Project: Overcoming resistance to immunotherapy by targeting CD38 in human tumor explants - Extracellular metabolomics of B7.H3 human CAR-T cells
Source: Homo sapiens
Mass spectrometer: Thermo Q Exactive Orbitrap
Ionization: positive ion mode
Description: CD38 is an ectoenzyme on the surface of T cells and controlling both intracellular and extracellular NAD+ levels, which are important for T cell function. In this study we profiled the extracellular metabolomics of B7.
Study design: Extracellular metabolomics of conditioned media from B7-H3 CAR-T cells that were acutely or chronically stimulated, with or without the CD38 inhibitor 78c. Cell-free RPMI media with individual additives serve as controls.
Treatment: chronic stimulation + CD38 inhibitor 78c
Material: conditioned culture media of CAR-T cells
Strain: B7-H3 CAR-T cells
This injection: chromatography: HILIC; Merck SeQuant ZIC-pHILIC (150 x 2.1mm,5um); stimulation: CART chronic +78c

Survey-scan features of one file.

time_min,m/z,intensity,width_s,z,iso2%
4.28,182.091,1.0e6,35,-,-
4.28,302.071,8.8e5,14,-,-
4.28,532.197,4.6e5,20,-,-
4.28,180.097,3.0e5,20,-,-
4.28,180.022,2.2e5,30,-,-
4.28,275.087,2.0e5,12,-,-
4.30,134.118,5.2e5,14,-,-
4.30,301.074,2.4e5,12,-,-
4.32,305.124,1.1e6,25,1,-
4.32,440.149,4.9e5,38,-,-
4.34,164.056,2.0e5,13,-,-
4.36,157.050,9.2e5,18,-,-
4.36,311.132,7.8e5,44,-,-
4.36,228.087,7.2e5,34,-,-
4.36,353.098,6.0e5,32,-,-
4.36,340.114,2.2e5,25,-,-
4.36,407.183,2.1e5,10,-,-
4.38,136.062,8.3e5,13,-,-
4.38,230.114,5.7e5,18,-,-
4.38,271.093,4.2e5,15,-,-
4.38,312.105,3.5e5,15,-,-
4.38,124.063,3.3e5,13,-,-
4.38,347.083,3.2e5,25,-,-
4.38,139.039,3.0e5,13,-,-
4.38,146.045,2.7e5,13,-,-
4.38,144.079,2.6e5,16,-,-
4.38,190.071,2.2e5,34,-,-
4.40,134.027,2.0e6,16,-,-
4.40,204.087,8.4e5,28,-,-
4.40,107.060,5.1e5,17,-,-
4.40,246.114,4.1e5,18,-,-
4.40,252.090,4.0e5,20,-,-
4.40,88.022,2.8e5,14,-,-
4.40,253.131,2.6e5,52,-,-
4.40,484.211,2.4e5,22,-,-
4.42,174.076,1.6e6,16,-,-
4.42,202.108,1.4e6,36,-,-
4.42,705.225,8.9e5,13,1,-
4.42,298.103,8.7e5,24,-,-
4.42,397.081,8.5e5,61,-,-
4.42,727.208,7.1e5,18,1,-
4.42,597.205,6.8e5,10,1,-
4.42,152.057,6.3e5,12,-,-
4.42,324.092,6.1e5,18,-,-
4.42,187.072,5.5e5,13,-,-
4.42,254.114,4.4e5,24,-,-
4.42,267.109,2.3e5,17,-,-
4.42,244.118,2.2e5,29,-,-
4.42,352.941,2.1e5,17,-,-
4.44,126.055,1.8e6,41,1,-
4.44,261.108,6.4e5,20,-,-
4.44,198.096,4.6e5,10,-,-
4.44,198.077,3.7e5,10,-,-
4.44,353.146,3.6e5,20,-,-
4.44,332.112,3.2e5,16,-,-
4.44,275.139,3.0e5,17,-,-
4.44,211.072,2.5e5,27,-,-
4.44,164.067,2.4e5,36,-,-
4.44,159.092,2.2e5,38,-,-
4.46,184.097,5.4e5,22,-,-
4.46,550.197,3.1e5,14,-,-
4.46,481.175,2.9e5,22,-,-
4.46,409.175,2.8e5,16,-,-
4.48,467.196,5.3e5,12,1,-
4.48,267.077,4.7e5,17,-,-
4.48,297.108,4.2e5,58,-,-
4.48,166.050,3.4e5,14,-,-
4.48,412.116,2.9e5,13,-,-
4.48,96.056,2.9e5,36,-,-
4.48,322.176,2.9e5,27,-,-
4.48,165.066,2.3e5,17,-,-
4.50,214.071,1.2e6,30,1,-
4.50,146.118,6.9e5,24,-,-
4.50,370.154,6.7e5,34,-,-
4.50,403.182,5.8e5,12,-,-
4.52,173.092,1.1e6,21,-,-
4.52,139.087,9.6e5,13,-,-
4.52,261.071,4.6e5,12,-,-
4.52,181.080,3.7e5,33,-,-
4.52,164.118,2.7e5,14,-,-
4.52,221.092,2.2e5,13,-,-
4.53,169.134,2.0e6,25,-,-
4.53,358.154,1.9e6,20,-,-
4.53,114.099,1.4e6,5,-,-
4.53,183.094,6.8e5,8,-,-
4.53,154.045,2.6e5,27,-,-
4.53,413.054,2.3e5,7,-,-
4.55,114.060,1.2e6,15,-,-
4.55,326.146,3.6e5,12,-,-
4.55,167.076,3.0e5,17,-,-
4.55,441.198,2.0e5,9,-,-
4.57,114.053,9.6e5,9,-,-
4.57,114.075,5.3e5,9,-,-
4.57,114.088,3.2e5,13,-,-
4.57,114.199,2.5e5,9,-,-
4.57,221.103,2.2e5,14,-,-
4.59,352.198,4.0e5,17,-,-
4.61,114.073,1.3e6,16,-,-
4.61,114.059,8.5e5,17,-,-
4.61,333.177,5.6e5,18,-,-
4.61,350.121,3.0e5,25,-,-
4.61,100.112,2.7e5,22,-,-
4.63,137.082,2.1e6,5,-,-
4.63,98.071,2.1e6,5,-,-
4.63,101.071,1.4e6,5,-,-
4.63,97.076,1.2e6,5,-,-
4.63,136.087,1.1e6,5,-,-
4.63,151.098,1.1e6,9,-,-
4.63,228.122,9.0e5,12,-,-
4.63,155.093,7.7e5,16,-,-
4.63,165.077,5.1e5,16,-,-
4.63,152.022,4.5e5,17,-,-
4.63,249.107,3.4e5,7,-,-
4.63,103.087,2.5e5,10,-,-
4.63,194.093,2.5e5,7,-,-
4.65,311.146,1.9e6,15,1,-
4.65,86.071,1.5e6,17,-,-
4.65,129.066,1.2e6,13,-,-
4.65,419.063,2.3e5,24,-,-
4.65,488.158,2.1e5,14,-,-
4.67,198.097,5.7e5,12,-,-
4.67,118.082,5.7e5,18,-,-
4.69,339.141,1.5e6,10,-,-
4.69,420.170,2.3e5,7,-,-
4.71,212.103,1.5e6,21,1,-
4.71,137.082,1.3e6,6,-,-
4.71,325.154,1.1e6,36,-,-
4.71,114.035,1.1e6,16,-,-
4.71,311.037,1.1e6,21,-,-
4.71,198.078,7.1e5,25,-,-
4.71,128.034,6.2e5,14,-,-
4.71,168.077,4.4e5,59,-,-
4.71,139.070,3.9e5,25,-,-
4.71,437.150,2.9e5,15,-,-
4.71,116.079,2.8e5,16,-,-
4.71,170.137,2.7e5,24,-,-
4.71,405.134,2.4e5,9,-,-
4.73,241.155,1.5e6,27,1,-
4.73,422.186,1.5e6,22,1,-
4.73,278.087,8.1e5,15,-,-
4.73,170.093,7.4e5,16,-,-
4.73,114.052,5.5e5,13,-,-
4.73,359.158,2.7e5,18,-,-
4.73,156.102,2.0e5,10,-,-
4.75,226.082,1.3e6,16,-,-
4.75,469.195,7.2e5,20,-,-
4.75,241.064,4.3e5,21,-,-
4.75,114.082,4.0e5,15,-,-
4.75,149.071,3.4e5,5,-,-
4.75,155.118,2.7e5,13,-,-
4.75,146.154,2.4e5,16,-,-
4.75,220.069,2.4e5,20,-,-
4.75,195.077,2.2e5,14,-,-
4.77,114.091,8.8e5,5,-,-
4.77,298.114,8.0e5,23,-,-
4.77,121.078,5.2e5,6,-,-
4.77,233.096,3.5e5,18,-,-
4.77,198.074,2.6e5,9,-,-
4.77,182.081,2.5e5,12,-,-
4.77,198.162,2.2e5,21,-,-
4.78,166.075,8.4e5,20,-,-
4.78,77.038,5.5e5,7,-,-
4.78,168.150,3.0e5,57,-,-
4.78,188.128,2.3e5,14,-,-
4.80,597.204,5.6e5,6,-,-
4.80,120.095,3.6e5,14,-,-
4.80,237.087,3.1e5,22,-,-
4.80,548.297,2.4e5,18,-,-
4.82,166.031,1.0e6,16,-,-
4.82,464.162,6.8e5,12,-,-
4.82,155.045,2.6e5,39,-,-
4.84,331.109,1.7e6,30,-,-
4.84,88.076,1.1e6,40,-,-
4.84,77.039,8.3e5,13,-,-
4.84,518.196,5.5e5,13,-,-
4.84,105.070,4.9e5,13,-,-
4.84,411.124,3.7e5,14,-,-
4.84,222.080,3.3e5,32,-,-
4.86,207.113,2.2e6,18,1,-
4.86,250.092,1.5e6,27,-,-
4.86,128.053,8.6e5,24,-,-
4.86,117.139,6.3e5,10,-,-
4.86,550.197,5.5e5,16,-,-
4.86,79.029,2.1e5,9,-,-
4.88,128.101,2.1e6,15,-,-
4.88,227.085,2.1e6,15,-,-
4.88,168.090,1.5e6,18,1,-
4.88,114.037,1.1e6,22,-,-
4.88,91.054,1.0e6,16,-,-
4.88,121.065,5.8e5,16,-,-
4.88,175.119,4.4e5,10,-,-
4.88,481.175,2.7e5,25,-,-
4.88,162.039,2.7e5,21,-,-
4.88,91.053,2.6e5,20,-,-
4.88,236.092,2.5e5,18,-,-
4.90,121.078,1.2e6,10,-,-
4.90,404.218,1.1e6,18,-,-
4.90,166.028,9.1e5,18,-,-
4.90,120.045,8.0e5,15,-,-
4.90,120.047,7.8e5,18,-,-
